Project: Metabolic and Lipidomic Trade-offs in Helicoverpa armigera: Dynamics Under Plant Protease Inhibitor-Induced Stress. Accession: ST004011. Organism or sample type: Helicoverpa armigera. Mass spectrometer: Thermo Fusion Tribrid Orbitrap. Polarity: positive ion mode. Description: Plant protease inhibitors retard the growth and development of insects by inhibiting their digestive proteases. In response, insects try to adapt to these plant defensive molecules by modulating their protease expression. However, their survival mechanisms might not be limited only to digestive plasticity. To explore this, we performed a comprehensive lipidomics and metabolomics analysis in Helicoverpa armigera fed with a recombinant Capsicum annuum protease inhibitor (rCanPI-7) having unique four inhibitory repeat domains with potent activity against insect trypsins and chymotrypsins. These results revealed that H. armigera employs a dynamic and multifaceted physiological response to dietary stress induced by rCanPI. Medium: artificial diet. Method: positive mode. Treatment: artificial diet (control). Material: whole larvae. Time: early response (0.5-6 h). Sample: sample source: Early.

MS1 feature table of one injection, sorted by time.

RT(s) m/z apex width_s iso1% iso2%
110 509.284 3.0e5 16 29 -
110 847.548 1.6e5 31 - -
110 371.324 1.5e5 11 31 -
110 528.303 1.3e5 13 - -
110 491.274 1.2e5 16 - -
110 344.314 1.1e5 11 - -
110 326.267 6.5e4 24 - -
110 455.334 6.0e4 13 - -
110 656.212 5.7e4 25 - -
110 477.315 5.5e4 13 - -
110 540.279 5.2e4 9 - -
110 340.246 5.0e4 11 - -
110 522.260 4.3e4 11 - -
112 379.254 9.7e5 11 20 2
112 395.228 1.9e5 11 - -
112 328.319 1.0e5 18 - -
112 502.288 7.8e4 16 - -
112 464.275 7.8e4 14 - -
112 393.306 7.4e4 9 - -
113 372.308 7.8e5 13 23 -
113 344.277 6.3e5 31 - -
113 588.225 1.7e5 27 30 -
113 384.309 9.7e4 14 - -
113 358.329 7.7e4 11 - -
113 362.324 7.4e4 13 - -
113 531.266 7.2e4 11 - -
113 340.228 7.0e4 9 - -
113 401.236 6.8e4 11 - -
113 358.257 6.6e4 24 - -
113 869.530 5.9e4 18 - -
113 298.272 5.6e4 13 - -
113 866.511 5.6e4 22 62 -
113 884.521 5.5e4 16 - -
113 336.309 4.9e4 35 - -
113 526.311 4.6e4 9 - -
113 717.451 4.2e4 24 - -
113 658.506 4.0e4 26 - -
115 369.272 6.1e5 14 19 -
115 395.274 1.9e5 24 - -
115 391.254 1.2e5 14 - -
115 721.483 8.6e4 20 38 -
115 395.288 6.4e4 13 - -
115 411.248 6.3e4 16 - -
115 664.457 5.3e4 24 - -
115 719.467 5.0e4 20 - -
115 708.485 4.5e4 11 - -
115 512.413 4.5e4 26 - -
115 832.561 3.9e4 7 - -
115 404.254 3.8e4 16 - -
117 516.303 9.0e5 11 27 -
117 532.277 2.2e5 9 - -
117 316.283 1.9e5 18 17 -
117 360.272 1.9e5 16 25 -
117 365.227 1.8e5 18 19 -
117 381.201 1.8e5 13 19 -
117 267.170 1.3e5 11 - -
117 415.314 7.6e4 13 - -
117 468.387 7.5e4 15 - -
117 620.433 6.5e4 11 40 -
117 644.491 4.1e4 26 - -
117 424.361 4.1e4 18 - -
119 318.298 5.6e5 16 19 -
119 284.293 2.6e5 13 18 -
119 812.537 1.1e5 11 45 -
119 415.279 5.8e4 13 - -
119 395.240 4.0e4 31 - -
119 358.293 3.8e4 22 - -
121 371.277 3.8e5 16 20 -
121 576.407 7.2e4 11 32 -
121 360.345 7.1e4 11 - -
121 417.222 6.3e4 22 - -
121 810.522 4.8e4 15 57 -
121 269.246 3.9e4 16 - -
121 556.439 3.9e4 22 - -
121 834.520 3.8e4 13 - -
122 365.206 8.8e5 20 21 7
122 309.240 8.5e5 31 24 -
122 452.274 5.4e5 22 18 -
122 317.113 3.2e5 13 17 9
122 279.157 2.9e5 16 16 -
122 341.204 1.7e5 13 19 -
122 287.220 8.5e4 31 - -
122 595.282 7.8e4 13 - -
122 537.300 6.9e4 15 - -
122 532.345 6.1e4 13 - -
122 574.303 5.0e4 11 - -
122 477.178 4.0e4 11 - -
122 403.174 3.9e4 9 - -
122 608.316 3.7e4 11 - -
124 333.180 4.3e5 11 17 7
124 291.230 4.1e5 29 21 -
124 313.272 2.0e5 20 19 15
124 327.251 1.8e5 23 25 -
124 259.204 1.3e5 11 - -
124 409.191 8.9e4 13 17 -
124 532.381 6.3e4 11 - -
124 227.163 5.0e4 16 - -
124 528.407 4.9e4 11 - -
124 265.214 4.8e4 15 - -
124 640.342 4.4e4 13 - -
124 643.451 4.3e4 11 - -
126 311.256 9.5e5 15 20 -
126 454.290 4.0e5 22 24 -
126 329.266 3.1e5 16 - -
126 595.357 1.5e5 9 38 -
126 830.549 1.3e5 18 - -
126 611.424 1.1e5 9 - -
126 408.247 8.4e4 9 - -
126 499.283 7.8e4 7 - -
126 388.303 7.0e4 16 - -
126 374.324 5.5e4 15 - -
126 484.381 5.0e4 9 - -
126 436.251 4.5e4 7 - -
126 874.568 4.2e4 11 - -
128 347.217 7.9e5 9 - -
128 367.222 5.4e5 9 22 9
128 530.344 2.7e5 6 30 -
128 293.246 2.4e5 16 21 -
128 314.340 2.1e5 7 20 -
128 529.324 1.8e5 6 - -
128 371.160 8.6e4 9 - -
128 288.920 6.9e4 16 - -
128 339.188 6.7e4 9 - -
128 488.355 5.9e4 7 - -
128 641.435 5.4e4 7 - -
128 440.355 5.3e4 7 - -
128 406.273 5.1e4 7 - -
128 355.338 4.5e4 7 - -
130 325.235 8.6e5 13 - -
130 398.324 5.8e5 13 - -
130 507.268 3.5e5 7 - -
132 1129.634 5.4e5 7 - -
132 498.280 4.0e5 15 - -
132 544.336 2.6e5 11 - -
132 573.300 2.5e5 15 - -
132 417.237 2.4e5 16 - -
132 844.528 2.2e5 28 - -
134 1040.621 6.9e5 16 57 -
134 1052.618 5.8e5 5 - -
134 604.288 5.0e5 9 - -
134 307.225 3.5e5 14 - -
134 354.334 3.5e5 14 - -
134 435.247 1.8e5 18 - -
135 539.310 4.3e5 12 - -
135 1063.153 4.2e5 7 - -
135 1042.129 3.7e5 12 - -
135 1013.650 2.8e5 9 - -
135 1049.108 2.8e5 14 - -
135 332.329 1.6e5 16 - -
137 599.315 8.6e5 19 28 -
137 520.386 4.7e5 16 - -
137 1030.131 3.1e5 10 - -
137 520.399 2.8e5 19 - -
137 703.402 2.2e5 19 - -
137 778.454 1.3e5 10 - -
139 1020.101 4.7e5 12 - -
139 520.295 3.8e5 27 - -
139 999.077 2.6e5 7 - -
139 1030.591 1.9e5 21 - -
139 1076.598 1.3e5 9 - -
141 478.310 6.2e5 12 - -
141 581.306 4.3e5 32 - -
141 351.334 2.8e5 14 - -
141 308.293 1.9e5 14 - -
141 780.958 1.8e5 9 - -
141 1048.609 1.6e5 9 - -
142 339.287 7.6e5 18 21 -
142 523.875 7.4e5 18 - -
142 516.836 7.4e5 7 - -
142 480.305 3.9e5 12 31 -
142 977.555 3.3e5 26 72 -
142 1043.625 3.0e5 11 65 -
142 520.288 2.9e5 12 - -
142 560.290 2.6e5 27 - -
142 524.885 2.1e5 11 - -
142 517.828 2.0e5 11 - -
144 1001.578 3.5e5 16 74 -
144 520.423 1.6e5 21 - -
144 386.324 1.4e5 19 - -
144 570.352 1.3e5 18 - -
144 502.316 8.6e4 12 - -
146 966.588 4.7e5 12 - -
146 371.288 4.6e5 14 33 -
146 964.577 2.4e5 14 - -
146 391.293 1.1e5 12 - -
146 454.361 9.9e4 16 - -
146 316.282 8.1e4 36 - -
146 524.285 6.5e4 18 - -
148 886.586 8.0e5 14 56 14
148 447.259 7.2e5 16 30 -
148 840.567 6.4e5 23 62 -
148 839.582 6.4e5 11 37 62
148 1006.624 5.0e5 16 - -
148 928.633 3.7e5 12 75 -
148 1006.130 2.1e5 9 74 -
148 817.600 1.8e5 11 - -
148 973.601 1.5e5 18 - -
148 1017.623 1.2e5 12 - -
149 392.277 2.4e5 14 - -
149 908.568 2.0e5 12 57 -
